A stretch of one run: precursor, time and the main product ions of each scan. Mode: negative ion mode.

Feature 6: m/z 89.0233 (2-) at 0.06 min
++++ (>70%) at m/z 89.0234.
+ (<10%) at m/z 60.6100, 62.4039, 64.4112, 71.0128, 71.1619, 74.2218, 74.5049, 77.6157, 77.7592, 77.9396, 81.0360, 81.2133, 84.6843, 87.0076, 92.9616.

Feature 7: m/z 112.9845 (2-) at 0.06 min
++++ (>70%) at m/z 68.9947.
+ (<10%) at m/z 112.9847.

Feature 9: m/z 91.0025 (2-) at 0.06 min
++++ (>70%) at m/z 74.9897.
+++ (30-70%) at m/z 93.0000.
++ (10-30%) at m/z 54.1267, 59.0125, 78.6863, 80.7218, 84.5288, 88.5473, 89.3710, 92.6919, 102.3364, 107.8788.

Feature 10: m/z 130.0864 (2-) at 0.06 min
++++ (>70%) at m/z 130.0866.
+ (<10%) at m/z 52.1568, 70.6956, 81.4106, 81.4156, 81.4224, 85.1213, 86.3637, 89.3248, 89.5346, 93.4636, 100.5659, 103.1746, 107.8828, 114.3004, 121.7866.

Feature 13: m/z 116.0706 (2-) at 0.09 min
++++ (>70%) at m/z 116.0708.
+ (<10%) at m/z 52.5536, 54.3787, 66.8657, 70.6957, 74.8064, 77.9420, 78.0648, 85.3691, 86.3643, 89.3567, 89.3633, 93.5022, 93.6966, 103.1264, 103.2666, 121.7817, 134.0042.

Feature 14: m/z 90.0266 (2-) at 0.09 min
++++ (>70%) at m/z 90.0269.
+ (<10%) at m/z 51.4267, 54.1299, 58.9383, 63.2091, 70.6997, 77.8337, 77.8866, 77.9390, 77.9443, 81.2942, 86.3679, 93.3174, 93.4236, 96.2280, 98.0419, 107.8859, 107.9363.

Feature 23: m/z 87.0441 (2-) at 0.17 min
++++ (>70%) at m/z 87.0442.
+ (<10%) at m/z 50.4144, 58.9372, 64.4178, 71.1201, 77.9427, 78.3540, 84.3290, 88.6221, 96.9824, 97.6481.

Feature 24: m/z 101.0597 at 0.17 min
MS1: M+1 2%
++++ (>70%) at m/z 101.0599.
+ (<10%) at m/z 56.9948, 58.9365, 60.9917, 73.0281.

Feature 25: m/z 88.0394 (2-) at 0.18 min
++++ (>70%) at m/z 88.0395.
+ (<10%) at m/z 54.1290, 70.6982, 71.3472, 71.3518, 74.4474, 77.6219, 77.6754, 77.7590, 77.8510, 77.9450, 81.1604, 81.1740, 81.1797, 84.9058, 84.9444, 96.2276, 107.8809.

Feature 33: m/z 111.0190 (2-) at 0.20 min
++++ (>70%) at m/z 111.0190.
+ (<10%) at m/z 54.6977, 58.9366, 60.8462, 62.7152, 65.2130, 77.6276, 77.7278, 77.7452, 77.7592, 77.7913, 77.8121, 77.9381, 88.6444, 100.8780, 107.8811.

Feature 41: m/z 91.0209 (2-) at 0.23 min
++++ (>70%) at m/z 74.9898.
+++ (30-70%) at m/z 93.0004.
++ (10-30%) at m/z 59.9662, 91.0212.
+ (<10%) at m/z 59.0127, 75.9613.

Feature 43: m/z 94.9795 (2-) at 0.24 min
++++ (>70%) at m/z 76.9690.
+++ (30-70%) at m/z 94.9797.

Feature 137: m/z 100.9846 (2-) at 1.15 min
++++ (>70%) at m/z 56.9948.
+++ (30-70%) at m/z 60.9921.
+ (<10%) at m/z 50.1789, 54.1252, 63.9699, 64.4151, 70.6943, 73.6799, 73.7776, 73.7903, 76.9173, 76.9230, 76.9909, 77.0042, 77.0762, 80.4655, 84.1503, 96.2240.

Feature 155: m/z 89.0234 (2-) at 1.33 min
++++ (>70%) at m/z 89.0234.
+ (<10%) at m/z 54.1230, 58.8377, 58.9320, 67.1829, 68.8101, 71.0126, 76.4433, 83.2186, 83.2254, 83.2313, 83.3533, 83.4137, 83.9729, 91.3707, 96.2168, 106.2925.

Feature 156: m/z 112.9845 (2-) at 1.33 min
++++ (>70%) at m/z 68.9947.
+ (<10%) at m/z 112.9841.

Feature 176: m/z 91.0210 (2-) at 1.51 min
++++ (>70%) at m/z 74.9898.
+++ (30-70%) at m/z 93.0004.
++ (10-30%) at m/z 59.9662, 91.0211.
+ (<10%) at m/z 75.9611.

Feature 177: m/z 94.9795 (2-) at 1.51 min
++++ (>70%) at m/z 76.9690.
+++ (30-70%) at m/z 94.9797.

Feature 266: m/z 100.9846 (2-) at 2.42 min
++++ (>70%) at m/z 56.9947.
+++ (30-70%) at m/z 60.9920.
+ (<10%) at m/z 51.8678, 55.9574, 57.3460, 58.9362, 62.9682, 65.1243, 67.5249, 69.2418, 73.4337, 76.6333, 83.8351, 83.8506, 88.4136, 96.2283, 107.8799.

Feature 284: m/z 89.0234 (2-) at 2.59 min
++++ (>70%) at m/z 89.0235.
+ (<10%) at m/z 71.0127, 76.0071, 76.0862, 79.3462, 83.0909, 83.1698, 83.2165, 83.2737, 87.1910, 91.3643, 100.2874, 100.4440.

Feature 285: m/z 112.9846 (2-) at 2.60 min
++++ (>70%) at m/z 68.9947.
+ (<10%) at m/z 112.9843.

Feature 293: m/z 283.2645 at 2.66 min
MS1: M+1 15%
++++ (>70%) at m/z 283.2647.

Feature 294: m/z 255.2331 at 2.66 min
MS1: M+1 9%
++++ (>70%) at m/z 255.2333.

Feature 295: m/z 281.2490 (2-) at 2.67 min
++++ (>70%) at m/z 281.2491.
+ (<10%) at m/z 96.9589.

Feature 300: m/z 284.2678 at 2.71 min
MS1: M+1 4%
++++ (>70%) at m/z 284.2682.

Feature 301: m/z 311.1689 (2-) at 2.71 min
++++ (>70%) at m/z 311.1695.
+++ (30-70%) at m/z 183.0119.
+ (<10%) at m/z 79.9564, 119.0493, 197.0274.

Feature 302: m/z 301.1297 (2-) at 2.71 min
++++ (>70%) at m/z 301.1296.
++ (10-30%) at m/z 96.9591.
+ (<10%) at m/z 79.9563, 95.9517, 98.9548, 286.1060, 475.2527.

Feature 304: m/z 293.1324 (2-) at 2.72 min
++++ (>70%) at m/z 293.1330.
+++ (30-70%) at m/z 96.9591.
+ (<10%) at m/z 79.9564.

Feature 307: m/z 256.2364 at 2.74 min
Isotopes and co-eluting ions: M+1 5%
++++ (>70%) at m/z 256.2368.

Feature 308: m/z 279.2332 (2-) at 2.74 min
++++ (>70%) at m/z 279.2334.
+ (<10%) at m/z 237.2222, 300.3772.

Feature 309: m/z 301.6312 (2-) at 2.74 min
++++ (>70%) at m/z 301.6314.
++ (10-30%) at m/z 96.9591.
+ (<10%) at m/z 79.9564, 98.9547, 286.6078, 476.2556.

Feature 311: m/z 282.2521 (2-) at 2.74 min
++++ (>70%) at m/z 282.2525.

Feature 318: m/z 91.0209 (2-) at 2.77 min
++++ (>70%) at m/z 74.9898.
+++ (30-70%) at m/z 93.0004.
++ (10-30%) at m/z 59.9662, 91.0211.
+ (<10%) at m/z 75.9608.

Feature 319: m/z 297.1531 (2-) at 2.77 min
++++ (>70%) at m/z 297.1538.
+++ (30-70%) at m/z 183.0119.
+ (<10%) at m/z 79.9563, 119.0494, 197.0273.

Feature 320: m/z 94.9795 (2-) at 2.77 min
++++ (>70%) at m/z 76.9690.
+++ (30-70%) at m/z 94.9796.

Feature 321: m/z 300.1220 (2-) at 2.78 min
++++ (>70%) at m/z 300.1223.
++ (10-30%) at m/z 96.9592.
+ (<10%) at m/z 79.9563, 80.9642, 95.9513, 151.0065, 473.2386.

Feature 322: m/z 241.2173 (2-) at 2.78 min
++++ (>70%) at m/z 241.2176.
+ (<10%) at m/z 79.9563, 149.0598, 253.2182.

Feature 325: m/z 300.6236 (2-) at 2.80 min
++++ (>70%) at m/z 300.6239.
+++ (30-70%) at m/z 96.9591.
++ (10-30%) at m/z 79.9564.
+ (<10%) at m/z 95.9515, 475.2520.

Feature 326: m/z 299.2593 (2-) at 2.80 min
++++ (>70%) at m/z 299.2597.
+ (<10%) at m/z 185.0062.

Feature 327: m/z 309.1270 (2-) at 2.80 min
++++ (>70%) at m/z 309.1262.
++ (10-30%) at m/z 96.9592.
+ (<10%) at m/z 79.9564, 95.9515, 98.9550, 294.1035, 491.2485.

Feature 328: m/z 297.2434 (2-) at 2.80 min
++++ (>70%) at m/z 183.0118, 297.2437.
++ (10-30%) at m/z 119.0494.
+ (<10%) at m/z 79.9563, 197.0277.

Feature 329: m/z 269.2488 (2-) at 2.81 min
++++ (>70%) at m/z 269.2488.
+ (<10%) at m/z 96.9591, 253.1356.

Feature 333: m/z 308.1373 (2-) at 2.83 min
++++ (>70%) at m/z 96.9591.
+++ (30-70%) at m/z 79.9564.
++ (10-30%) at m/z 95.9513.
+ (<10%) at m/z 80.9642, 151.0067.

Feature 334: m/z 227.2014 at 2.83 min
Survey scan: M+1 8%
++++ (>70%) at m/z 227.2018.
+ (<10%) at m/z 96.9589.

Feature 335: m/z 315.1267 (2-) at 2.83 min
++++ (>70%) at m/z 315.1290.
++ (10-30%) at m/z 79.9564, 96.9592.
+ (<10%) at m/z 80.9640, 95.9512, 300.1049.

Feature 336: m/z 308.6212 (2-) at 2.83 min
++++ (>70%) at m/z 308.6197.
+++ (30-70%) at m/z 96.9592.
+ (<10%) at m/z 79.9564, 95.9515, 293.5936.

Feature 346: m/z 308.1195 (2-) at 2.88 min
++++ (>70%) at m/z 308.1190.
++ (10-30%) at m/z 96.9592.
+ (<10%) at m/z 79.9564, 80.9642, 95.9513, 151.0063, 293.0931, 489.2258.

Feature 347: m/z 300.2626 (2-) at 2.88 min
++++ (>70%) at m/z 96.9591, 300.2630.
+++ (30-70%) at m/z 79.9564.
+ (<10%) at m/z 80.9642, 95.9515, 151.0062.

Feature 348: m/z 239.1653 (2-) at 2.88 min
++++ (>70%) at m/z 239.1651.
++ (10-30%) at m/z 96.9592.
+ (<10%) at m/z 59.0125, 76.1609, 79.6148, 79.9562, 83.2638, 83.2695, 95.9517, 129.0917, 133.5707, 155.0714, 195.1384, 223.0284, 223.1698, 223.7630, 230.1613.

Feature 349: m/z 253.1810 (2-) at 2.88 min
++++ (>70%) at m/z 253.1808.
+ (<10%) at m/z 76.3012, 77.9433, 79.5321, 79.7878, 83.3371, 91.4629, 91.5663, 96.9591, 121.7867, 133.5238, 183.1020, 188.1302, 203.1366, 244.1750.

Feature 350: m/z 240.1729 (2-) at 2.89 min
++++ (>70%) at m/z 240.1731.
+ (<10%) at m/z 59.0125, 79.9561, 80.3652, 84.0634, 88.0169, 95.9511, 96.9592, 129.0909, 155.4584, 225.1860.

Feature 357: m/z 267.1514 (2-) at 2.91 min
++++ (>70%) at m/z 96.9592.
+ (<10%) at m/z 79.9562, 95.9513.

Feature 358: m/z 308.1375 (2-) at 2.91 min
++++ (>70%) at m/z 96.9591.
+++ (30-70%) at m/z 79.9564.
++ (10-30%) at m/z 95.9513.
+ (<10%) at m/z 80.9642, 151.0065.

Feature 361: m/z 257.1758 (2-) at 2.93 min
++++ (>70%) at m/z 83.0492.
++ (10-30%) at m/z 81.0336, 257.1759.
+ (<10%) at m/z 127.0392, 145.0498.

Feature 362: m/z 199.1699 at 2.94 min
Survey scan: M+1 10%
++++ (>70%) at m/z 199.1702.
+ (<10%) at m/z 199.0895.

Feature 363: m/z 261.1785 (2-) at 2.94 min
++++ (>70%) at m/z 261.1787.
+ (<10%) at m/z 59.0129, 71.0128, 79.9562, 96.2338, 96.9592, 115.0391, 129.0912, 133.4436, 143.0708, 211.1338, 225.1488, 252.1726, 265.1808, 300.3794, 463.3435.

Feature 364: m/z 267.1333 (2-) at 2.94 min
++++ (>70%) at m/z 267.1309.
++ (10-30%) at m/z 96.9591.
+ (<10%) at m/z 79.9564, 95.9514, 407.2267.

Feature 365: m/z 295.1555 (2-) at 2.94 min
++++ (>70%) at m/z 295.1574.
+++ (30-70%) at m/z 255.1507.
++ (10-30%) at m/z 287.1409, 291.1721.
+ (<10%) at m/z 59.0128, 96.9592, 120.0804, 122.0606, 124.0759, 134.0967, 165.1022, 171.1017, 195.1389, 215.1187, 240.1272, 259.1819, 277.2177, 300.3758.

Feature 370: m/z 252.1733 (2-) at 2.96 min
++++ (>70%) at m/z 252.1736.
+ (<10%) at m/z 58.9371, 59.0126, 69.0333, 70.6982, 76.3610, 77.9454, 79.8917, 79.9564, 83.0490, 83.5696, 83.6289, 83.6630, 96.9591, 133.8397, 167.0710, 243.1680, 265.1820.

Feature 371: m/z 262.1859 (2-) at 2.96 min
++++ (>70%) at m/z 262.1864.
+ (<10%) at m/z 59.0125, 71.0126, 79.7806, 79.9561, 96.9591, 99.0802, 114.0912, 126.0914, 147.0444, 164.0714, 246.1554, 253.1805, 265.1823, 287.2231, 300.3750, 465.3584.

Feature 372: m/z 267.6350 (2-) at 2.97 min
++++ (>70%) at m/z 267.6329.
++ (10-30%) at m/z 96.9591.
+ (<10%) at m/z 407.2224, 408.2302.

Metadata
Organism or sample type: Homo sapiens
MS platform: Thermo Q Exactive HF hybrid Orbitrap
Material: feces
Clinical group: peanut allergic
Run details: chromatography: HILIC; SeQuant ZIC-pHILIC (150 x 2.1 mm,5um); allergic infant: Allergic 8 yrs
Title: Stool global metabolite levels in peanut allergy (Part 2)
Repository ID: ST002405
